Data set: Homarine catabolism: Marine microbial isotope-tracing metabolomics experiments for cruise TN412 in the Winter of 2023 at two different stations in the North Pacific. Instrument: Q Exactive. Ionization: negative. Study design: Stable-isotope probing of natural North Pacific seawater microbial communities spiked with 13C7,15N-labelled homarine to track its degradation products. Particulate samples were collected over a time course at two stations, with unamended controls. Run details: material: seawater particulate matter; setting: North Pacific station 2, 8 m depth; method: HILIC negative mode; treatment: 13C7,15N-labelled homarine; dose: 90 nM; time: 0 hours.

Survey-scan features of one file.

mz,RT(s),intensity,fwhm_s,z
64.018,1380,4.5e4,6,-
75.008,1381,2.9e5,75,-
61.027,1381,5.7e4,25,-
250.922,1381,5.2e4,20,-
166.952,1382,5.3e4,21,-
145.040,1382,4.6e4,17,-
195.947,1382,4.0e4,8,-
214.081,1383,9.1e4,42,-
61.017,1384,4.0e5,4,-
135.944,1384,1.2e5,9,-
83.993,1384,4.5e4,12,-
211.912,1385,4.4e4,7,-
155.036,1385,4.0e4,20,-
127.050,1386,1.6e5,53,-
110.024,1386,1.2e5,67,-
96.056,1387,1.4e5,83,-
139.062,1387,4.1e4,16,-
133.984,1390,2.5e5,206,-
135.982,1390,4.8e4,53,-
148.062,1390,5.1e4,22,-
263.912,1390,5.0e4,45,-
178.073,1390,4.2e4,14,-
121.029,1395,1.1e5,33,-
251.922,1395,4.9e4,11,-
142.061,1395,4.6e4,11,-
255.100,1395,4.1e4,17,-
61.017,1397,3.2e5,8,-
134.981,1397,3.0e5,111,-
206.952,1397,2.2e5,475,-
117.020,1397,1.3e5,28,-
61.027,1397,6.1e4,17,-
207.953,1399,6.3e4,65,-
150.959,1400,8.9e4,42,-
140.034,1400,4.4e4,16,-
61.001,1401,1.4e5,9,-
149.962,1401,7.7e4,83,-
117.020,1403,1.0e5,6,-
271.901,1404,5.3e4,10,-
156.908,1404,4.0e4,20,-
61.027,1405,6.9e4,20,-
155.036,1405,4.5e4,29,-
61.017,1408,3.1e5,9,-
123.030,1408,8.7e4,22,-
61.003,1408,8.0e4,11,-
214.080,1408,7.6e4,34,-
106.016,1408,5.5e4,36,-
124.051,1409,4.3e5,40,-
137.035,1409,4.0e5,33,1
112.039,1409,1.3e5,24,-
117.020,1409,1.3e5,5,-
119.035,1409,8.5e4,9,-
139.062,1409,4.6e4,28,-
205.159,1409,4.2e4,27,-
110.035,1410,4.1e5,8,-
81.045,1411,3.8e5,7,-
116.927,1412,2.9e5,156,-
87.019,1412,1.2e5,31,-
109.941,1412,5.4e4,10,-
152.082,1412,4.0e4,24,-
94.979,1413,3.9e5,28,-
96.969,1414,1.3e5,111,-
117.928,1414,4.9e4,19,-
117.020,1415,1.1e5,12,-
94.992,1416,2.1e5,80,-
80.013,1417,4.0e4,25,-
61.017,1418,2.5e5,6,-
220.084,1418,5.6e4,51,-
61.027,1421,5.5e4,16,-
153.041,1421,4.8e4,35,-
130.014,1421,4.0e4,7,-
164.065,1422,4.8e4,28,-
203.093,1423,4.7e4,30,-
161.035,1424,4.9e4,4,-
64.005,1424,4.2e4,16,-
219.088,1425,4.8e4,18,-
244.084,1425,4.3e4,44,-
93.033,1427,1.8e5,109,-
61.017,1428,2.8e5,20,-
101.035,1428,1.4e5,22,-
174.030,1429,4.0e4,18,-
226.073,1430,4.5e4,33,-
110.035,1433,3.8e5,6,1
148.014,1433,4.1e4,15,-
106.016,1434,6.3e4,27,-
80.013,1434,5.1e4,16,-
82.016,1434,4.9e4,28,-
135.030,1435,1.9e5,36,-
117.020,1435,1.3e5,15,-
103.029,1435,6.8e4,6,-
120.027,1435,4.9e4,23,-
156.056,1435,4.9e4,10,-
102.988,1435,4.6e4,25,-
135.982,1435,4.6e4,6,-
256.947,1435,4.1e4,25,-
157.011,1435,4.0e4,14,-
63.999,1436,6.8e4,23,-
215.010,1436,5.1e4,31,-
101.035,1437,1.7e5,21,-
174.030,1437,5.0e4,6,-
188.046,1437,4.8e4,28,-
119.048,1437,4.0e4,5,-
83.993,1439,6.4e4,32,-
117.020,1441,1.0e5,6,-
63.961,1441,6.2e4,14,-
88.039,1441,5.8e4,51,-
190.918,1441,5.8e4,112,-
80.024,1441,4.6e4,34,-
112.984,1443,4.3e4,38,-
151.014,1444,5.4e4,37,-
147.019,1444,5.2e4,12,-
85.028,1446,1.2e5,77,-
117.020,1446,1.2e5,7,-
61.988,1446,7.9e4,18,-
64.005,1446,5.1e4,6,-
219.052,1446,4.5e4,13,-
81.008,1446,4.4e4,15,-
139.014,1447,1.2e5,17,-
90.018,1447,7.3e4,6,-
136.039,1447,4.3e4,30,-
118.040,1448,3.8e5,35,-
213.074,1448,9.9e4,8,-
215.057,1448,6.5e4,15,-
164.057,1448,6.4e4,14,-
186.067,1448,4.9e4,7,-
125.054,1448,4.5e4,11,-
112.051,1449,1.1e5,26,-
61.001,1450,2.9e5,6,-
139.062,1450,4.9e4,18,-
146.046,1450,4.1e4,6,-
61.027,1451,5.4e4,25,-
84.021,1451,4.4e4,50,-
93.033,1452,3.6e5,28,-
120.019,1452,3.6e5,50,-
100.003,1452,3.3e5,29,-
94.979,1452,3.3e5,29,-
87.008,1452,2.8e5,53,-
97.003,1452,2.6e5,46,-
112.039,1452,2.4e5,61,-
115.014,1452,2.2e5,52,-
112.003,1452,2.2e5,47,-
79.029,1452,1.9e5,15,-
167.045,1452,1.5e5,45,-
90.018,1452,9.6e4,25,-
165.066,1452,7.3e4,29,-
89.980,1452,7.2e4,6,-
220.084,1452,7.1e4,39,-
70.029,1452,6.9e4,20,-
151.025,1452,6.6e4,32,-
159.040,1452,6.6e4,6,-
87.027,1452,6.5e4,25,-
148.014,1452,5.5e4,29,-
164.065,1452,4.8e4,30,-
138.038,1452,4.6e4,32,-
272.924,1452,4.5e4,17,-
132.029,1452,4.3e4,8,-
248.079,1452,4.2e4,10,-
230.105,1452,4.2e4,14,-
204.052,1452,4.1e4,23,-
193.036,1452,4.1e4,10,-
183.052,1452,3.9e4,6,-
94.992,1453,2.2e5,36,-
117.020,1453,1.2e5,22,-
179.046,1453,6.3e4,20,-
191.093,1453,6.1e4,11,-
204.042,1453,5.2e4,11,-
184.036,1453,3.9e4,10,-
128.046,1454,9.0e4,19,-
61.005,1454,8.3e4,12,-
184.072,1454,7.2e4,11,-
96.044,1454,6.7e4,28,-
63.999,1454,5.6e4,9,-
163.025,1454,4.7e4,45,-
231.089,1454,4.0e4,8,-
188.046,1454,5.9e4,28,-
61.017,1456,2.0e5,27,-
165.030,1456,8.2e4,25,-
64.018,1456,5.3e4,66,-
104.034,1456,4.7e4,17,-
108.044,1457,9.8e4,30,-
183.041,1457,5.2e4,32,-
102.988,1457,4.2e4,14,-
89.023,1458,1.0e5,51,-
61.036,1458,4.7e4,8,-
114.038,1458,4.4e4,11,-
235.083,1458,4.2e4,40,-
121.059,1458,4.1e4,10,-
132.029,1458,4.0e4,7,-
149.035,1459,2.3e5,47,-
176.057,1459,1.0e5,36,-
207.088,1459,7.7e4,19,-
185.046,1459,7.2e4,53,-
117.030,1459,6.5e4,21,-
64.005,1459,6.0e4,9,-
124.003,1459,5.7e4,22,-
98.043,1459,5.3e4,26,-
157.025,1459,5.1e4,6,-
137.046,1460,2.6e5,30,-
127.014,1460,1.7e5,43,-
172.051,1460,1.0e5,33,-
221.068,1460,1.0e5,20,-
140.034,1460,7.7e4,24,-
142.061,1460,7.1e4,32,-
114.030,1460,6.1e4,28,-
198.052,1460,5.5e4,23,-
256.911,1460,5.2e4,8,-
153.049,1460,5.0e4,12,-
191.093,1460,4.8e4,17,-
100.022,1460,4.6e4,13,-
100.039,1461,2.4e5,43,-
102.019,1461,2.1e5,34,-
195.052,1461,7.7e4,53,-
188.954,1461,6.4e4,29,-
106.016,1461,5.9e4,9,-
97.011,1461,5.6e4,29,-
93.028,1462,8.5e4,31,-
83.000,1462,7.8e4,21,-
192.041,1462,7.3e4,30,-
214.933,1462,6.0e4,30,-
233.068,1462,5.9e4,12,-
244.084,1462,5.8e4,39,-
173.977,1462,5.0e4,16,-
147.019,1462,4.4e4,14,-
151.039,1462,4.1e4,11,-
210.059,1463,9.8e4,45,-
171.040,1463,6.1e4,36,-
94.040,1464,1.1e5,38,-
109.014,1464,7.9e4,11,-
147.056,1464,6.8e4,38,-
197.068,1464,5.6e4,18,-
223.083,1464,5.5e4,32,-
162.078,1464,4.6e4,17,-
289.897,1464,4.3e4,6,-
172.976,1465,1.4e5,23,-
96.027,1465,7.2e4,27,-
198.956,1465,6.9e4,25,-
103.003,1465,6.0e4,41,-
129.055,1465,4.8e4,62,-
226.073,1465,4.3e4,6,-
125.071,1466,6.9e4,42,-
161.035,1466,5.0e4,25,-
112.984,1466,4.7e4,10,-
85.998,1466,4.7e4,9,-
61.988,1467,1.1e5,9,-
178.025,1467,5.4e4,22,-
210.052,1467,5.1e4,16,-
139.062,1467,4.8e4,12,-
136.039,1467,4.8e4,8,-
280.906,1468,6.5e4,21,-
114.985,1468,1.3e5,17,-
80.916,1468,1.0e5,37,-
113.023,1468,4.0e4,19,-
238.949,1469,8.9e4,22,-
168.077,1469,7.5e4,21,-
227.916,1469,5.2e4,11,-
152.034,1469,4.5e4,41,-
259.920,1470,7.8e4,10,-
431.856,1470,4.3e4,9,-
206.937,1471,1.2e5,11,-
176.082,1471,4.7e4,20,-
117.030,1471,4.5e4,4,-
239.923,1472,8.5e4,13,-
93.020,1472,6.5e4,15,-
248.927,1473,2.1e5,9,-
313.903,1473,1.2e5,9,-
300.894,1473,1.0e5,12,-
220.950,1473,6.9e4,6,-
61.027,1473,6.5e4,23,-
590.804,1474,1.4e5,4,-
117.020,1474,1.2e5,7,-
325.891,1474,1.0e5,9,-
218.068,1474,8.5e4,34,-
288.920,1474,8.2e4,8,-
144.029,1474,7.3e4,33,-
66.017,1474,6.5e4,33,-
126.066,1474,6.1e4,13,-
153.041,1474,5.7e4,35,-
182.955,1475,2.4e5,13,-
147.030,1475,1.7e5,18,-
205.073,1475,1.7e5,15,-
136.014,1475,1.3e5,10,-
123.970,1475,1.2e5,9,-
159.030,1475,1.1e5,38,-
238.913,1475,9.6e4,8,-
149.054,1475,8.9e4,8,-
353.896,1475,8.4e4,15,-
434.844,1476,2.8e5,22,-
151.050,1476,2.8e5,28,-
181.958,1476,2.6e5,14,-
153.030,1476,2.5e5,23,-
203.057,1476,1.6e5,34,-
109.003,1476,1.5e5,10,-
92.013,1476,1.4e5,7,-
196.935,1476,1.2e5,12,-
158.035,1476,1.1e5,45,-
163.051,1476,1.1e5,16,-
115.039,1476,1.1e5,42,-
345.888,1476,1.0e5,9,-
72.008,1477,3.8e5,68,-
304.902,1477,2.3e5,17,-
69.016,1477,2.1e5,20,-
156.041,1477,1.4e5,38,-
83.032,1477,7.1e4,15,-
394.851,1478,2.7e5,12,-
126.019,1478,1.7e5,39,-
251.421,1478,1.3e5,12,-
214.080,1478,1.0e5,41,-
158.975,1478,9.9e4,10,-
87.044,1479,2.4e5,26,-
458.859,1479,2.2e5,14,-
247.931,1479,1.9e5,18,-
157.122,1479,1.7e5,10,-
343.896,1479,1.3e5,7,-
189.041,1479,1.2e5,11,-
504.834,1479,1.1e5,8,-
182.056,1480,2.3e5,17,-
124.014,1480,1.7e5,20,-
124.971,1480,1.7e5,7,-
549.818,1480,1.5e5,7,-
123.038,1480,1.4e5,7,-
180.077,1480,1.2e5,35,-
180.926,1480,1.1e5,6,-
132.019,1481,1.5e5,20,-
151.062,1481,1.5e5,76,-
168.041,1482,2.3e5,45,-
143.045,1482,2.3e5,6,-
165.041,1482,1.9e5,45,-
79.029,1482,1.9e5,34,-
92.032,1482,1.6e5,38,-
96.019,1482,1.5e5,43,-
168.961,1482,1.4e5,9,-
83.000,1482,1.3e5,7,-
122.024,1482,1.2e5,9,-
63.961,1483,1.2e5,14,-
61.115,1483,2.3e5,14,-
180.041,1483,1.6e5,44,-
137.054,1483,1.5e5,12,-
226.054,1483,1.4e5,19,-
129.091,1483,1.3e5,11,-
115.075,1484,2.8e5,7,-
121.028,1484,2.6e5,13,-
87.019,1484,2.1e5,56,-
104.024,1484,2.0e5,12,-
143.107,1484,1.7e5,52,-
80.916,1484,1.4e5,5,-
112.014,1484,1.3e5,14,-
67.029,1485,3.7e5,94,-
410.867,1485,2.9e5,18,-
101.023,1485,2.0e5,62,-
769.771,1485,1.9e5,8,-
674.776,1486,3.0e5,13,-
569.814,1486,1.6e5,14,-
375.376,1486,1.6e5,6,-
337.888,1487,2.6e5,20,-
817.398,1487,2.5e5,6,-
173.046,1487,2.3e5,68,-
193.073,1487,2.3e5,44,-
629.785,1487,1.6e5,7,-
243.919,1488,2.4e5,17,-
126.019,1488,1.5e5,6,-
523.820,1489,2.9e5,19,-
84.008,1490,3.9e5,57,-
101.035,1490,2.9e5,49,-
135.019,1490,2.6e5,61,-
116.034,1490,1.7e5,12,-
111.055,1491,4.4e5,88,-
100.003,1491,3.7e5,25,-
402.884,1491,1.9e5,12,-
101.060,1491,1.8e5,17,-
248.927,1491,1.4e5,5,-
81.990,1492,2.1e5,11,-
790.073,1492,2.0e5,11,-
463.351,1494,3.0e5,16,-
738.111,1494,4.0e5,5,-
100.039,1494,3.5e5,21,-
91.021,1494,1.4e5,15,-
761.252,1495,3.0e5,8,-
123.708,1495,1.8e5,18,-
84.990,1496,4.2e5,18,-
746.754,1496,3.5e5,14,-
129.030,1496,2.7e5,60,-
213.073,1497,1.9e5,17,-
143.107,1497,1.7e5,3,-
226.914,1497,1.7e5,8,-
